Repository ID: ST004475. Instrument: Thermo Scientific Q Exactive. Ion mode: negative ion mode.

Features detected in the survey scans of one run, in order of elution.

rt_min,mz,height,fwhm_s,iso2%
3.23,201.077,2.0e5,17,-
3.23,94.030,6.3e4,139,-
3.23,220.028,3.5e4,11,-
3.24,131.084,2.0e5,36,-
3.24,190.108,4.0e4,15,-
3.24,146.054,3.3e4,19,-
3.25,175.061,1.9e5,24,-
3.25,242.176,1.3e5,86,-
3.25,246.005,9.7e4,9,-
3.25,158.009,8.5e4,14,-
3.25,124.052,8.4e4,7,-
3.25,166.996,4.3e4,4,-
3.25,125.061,4.2e4,101,-
3.25,197.082,3.5e4,63,-
3.25,91.030,3.0e4,84,-
3.25,371.020,3.0e4,5,-
3.25,327.181,2.8e4,42,-
3.26,183.066,6.4e4,83,-
3.26,402.359,3.7e4,28,-
3.26,519.347,3.4e4,40,-
3.26,115.007,3.3e4,69,-
3.27,114.936,1.6e5,2,-
3.27,83.001,5.5e4,10,-
3.27,144.959,5.0e4,10,-
3.27,250.145,4.0e4,106,-
3.27,253.217,3.6e4,39,-
3.27,227.129,3.5e4,82,-
3.28,132.094,1.1e5,33,-
3.28,96.045,5.0e4,17,-
3.28,192.105,3.9e4,31,-
3.28,283.164,3.5e4,24,-
3.28,154.051,3.0e4,68,-
3.29,297.153,2.0e5,49,-
3.29,156.001,1.2e5,61,-
3.29,166.996,7.3e4,4,-
3.29,271.228,4.8e4,68,-
3.29,236.096,3.7e4,31,-
3.29,123.045,2.9e4,41,-
3.30,143.108,2.4e5,105,-
3.30,132.092,2.2e5,34,-
3.30,140.035,7.8e4,17,-
3.30,184.025,4.9e4,15,-
3.30,158.127,3.6e4,75,-
3.31,253.086,1.6e5,23,-
3.32,115.077,2.6e5,92,-
3.32,114.936,1.5e5,3,-
3.33,131.071,1.9e5,72,-
3.33,82.030,1.5e5,63,-
3.33,281.248,9.3e4,65,-
3.33,301.217,7.5e4,51,-
3.33,229.992,4.2e4,15,-
3.33,271.119,3.7e4,62,-
3.33,313.165,3.3e4,34,-
3.33,182.009,3.3e4,27,-
3.33,294.179,3.0e4,47,-
3.34,265.075,1.5e5,87,-
3.34,226.075,7.5e4,24,-
3.34,326.188,6.8e4,28,-
3.34,294.094,3.4e4,28,-
3.35,102.028,5.7e4,18,-
3.35,155.108,4.4e4,112,-
3.35,254.034,4.2e4,18,-
3.35,202.072,4.2e4,29,-
3.35,196.011,4.0e4,35,-
3.35,226.996,3.0e4,22,-
3.36,284.267,1.6e5,66,-
3.36,180.033,5.9e4,30,-
3.36,136.991,4.9e4,62,-
3.37,140.994,5.5e4,29,-
3.37,255.197,3.8e4,41,-
3.38,171.139,1.9e5,89,-
3.38,166.996,6.9e4,4,-
3.38,108.046,5.5e4,125,-
3.38,119.947,4.9e4,31,-
3.38,375.202,3.4e4,31,-
3.39,101.061,1.8e5,71,-
3.39,114.936,1.5e5,5,-
3.39,297.243,8.8e4,40,-
3.39,206.942,5.4e4,110,-
3.39,269.212,5.3e4,110,-
3.39,170.080,4.0e4,36,-
3.39,80.917,3.7e4,92,-
3.39,78.919,3.6e4,63,-
3.39,172.106,2.9e4,5,-
3.40,140.963,1.7e5,15,-
3.40,293.176,1.4e5,102,-
3.40,339.200,5.8e4,42,-
3.40,252.083,3.7e4,22,-
3.40,307.140,3.5e4,45,-
3.40,269.249,3.3e4,58,-
3.40,163.024,3.2e4,33,-
3.41,256.236,2.1e5,97,-
3.41,405.213,3.0e4,37,-
3.42,87.045,1.6e5,65,-
3.42,181.135,7.0e4,109,-
3.42,117.929,4.3e4,31,-
3.42,118.023,3.5e4,34,-
3.42,391.197,3.5e4,38,-
3.42,322.069,3.2e4,19,-
3.43,141.071,1.6e5,7,-
3.43,213.094,5.4e4,30,-
3.43,156.005,4.9e4,82,-
3.43,105.046,4.2e4,134,-
3.43,100.040,3.7e4,33,-
3.44,312.172,7.9e4,50,-
3.44,133.992,2.8e4,17,-
3.46,130.109,3.4e4,20,-
3.47,199.170,2.3e5,80,-
3.47,299.201,6.7e4,37,-
3.47,205.160,6.5e4,52,-
3.47,213.186,4.6e4,76,-
3.47,142.925,3.0e4,35,-
3.47,287.150,2.9e4,59,-
3.47,227.165,2.8e4,6,-
3.48,156.998,7.6e4,65,-
3.48,303.233,3.7e4,31,-
3.48,130.103,3.7e4,10,-
3.48,129.075,3.7e4,29,-
3.49,141.092,3.6e4,78,-
3.49,460.330,3.0e4,41,-
3.49,144.111,3.0e4,56,-
3.49,522.322,2.9e4,3,-
3.49,112.052,2.9e4,21,-
3.50,126.056,1.9e5,177,-
3.50,245.043,1.7e5,45,-
3.50,193.108,3.7e4,56,-
3.50,236.005,3.6e4,32,-
3.50,110.976,2.9e4,34,-
3.51,227.202,8.8e4,85,-
3.51,317.160,7.8e4,26,-
3.51,161.936,5.8e4,31,-
3.51,207.990,2.9e4,5,-
3.52,114.936,1.7e5,8,-
3.52,121.073,3.9e4,35,-
3.52,162.049,3.2e4,25,-
3.52,170.082,3.0e4,106,-
3.53,211.134,5.2e4,78,-
3.54,129.092,1.1e5,88,-
3.54,213.150,6.8e4,161,-
3.54,430.390,6.7e4,50,-
3.54,149.061,4.6e4,117,-
3.55,185.155,5.8e4,92,-
3.56,241.156,4.1e4,105,-
3.57,130.039,2.5e5,4,-
3.57,230.047,8.0e4,19,-
3.57,143.991,4.7e4,35,-
3.59,141.071,1.9e5,7,-
3.59,241.217,5.3e4,61,-
3.59,277.084,3.5e4,26,-
3.60,181.966,7.2e4,40,-
3.60,136.017,5.5e4,161,-
3.60,176.984,4.7e4,35,-
3.63,123.964,1.0e5,17,-
3.64,114.936,1.9e5,17,-
3.64,151.061,6.5e4,123,-
3.64,131.013,3.9e4,48,-
3.65,164.058,8.3e4,15,-
3.67,83.001,5.9e4,12,-
3.69,130.040,3.3e5,4,-
3.70,146.046,3.7e4,18,-
3.71,166.984,3.3e4,68,-
3.72,246.981,3.7e4,30,-
3.73,141.071,2.0e5,5,-
3.75,165.034,6.2e4,27,-
3.75,269.964,4.6e4,16,-
3.75,204.970,4.5e4,27,-
3.76,140.964,2.0e5,14,-
3.77,243.010,1.9e5,179,-
3.77,124.052,1.7e5,2,-
3.77,158.072,4.4e4,165,-
3.77,311.975,3.6e4,22,-
3.79,123.963,2.4e5,6,-
3.79,182.921,3.8e4,8,-
3.81,121.032,8.7e4,16,-
3.81,183.992,3.8e4,159,-
3.84,233.155,7.8e4,184,-
3.85,353.007,3.4e4,26,-
3.88,125.007,2.9e5,14,-
3.88,114.936,1.9e5,8,-
3.88,150.023,1.1e5,11,-
3.88,543.015,5.7e4,11,-
3.88,81.953,5.1e4,14,-
3.88,182.921,4.6e4,12,-
3.88,564.997,4.6e4,12,-
3.88,251.018,4.3e4,10,-
3.88,137.987,4.1e4,13,-
3.88,499.051,3.9e4,6,-
3.88,187.003,3.3e4,14,-
3.89,106.981,9.8e4,14,-
3.89,521.033,6.4e4,8,-
3.89,111.947,4.9e4,16,-
3.89,396.018,3.4e4,10,-
3.90,176.093,2.1e5,23,-
3.90,125.004,1.3e5,14,-
3.90,418.001,1.1e5,14,-
3.90,187.072,5.7e4,13,-
3.91,103.004,1.7e5,57,-
3.91,124.991,1.1e5,19,-
3.91,163.040,7.1e4,43,-
3.91,127.007,4.4e4,10,-
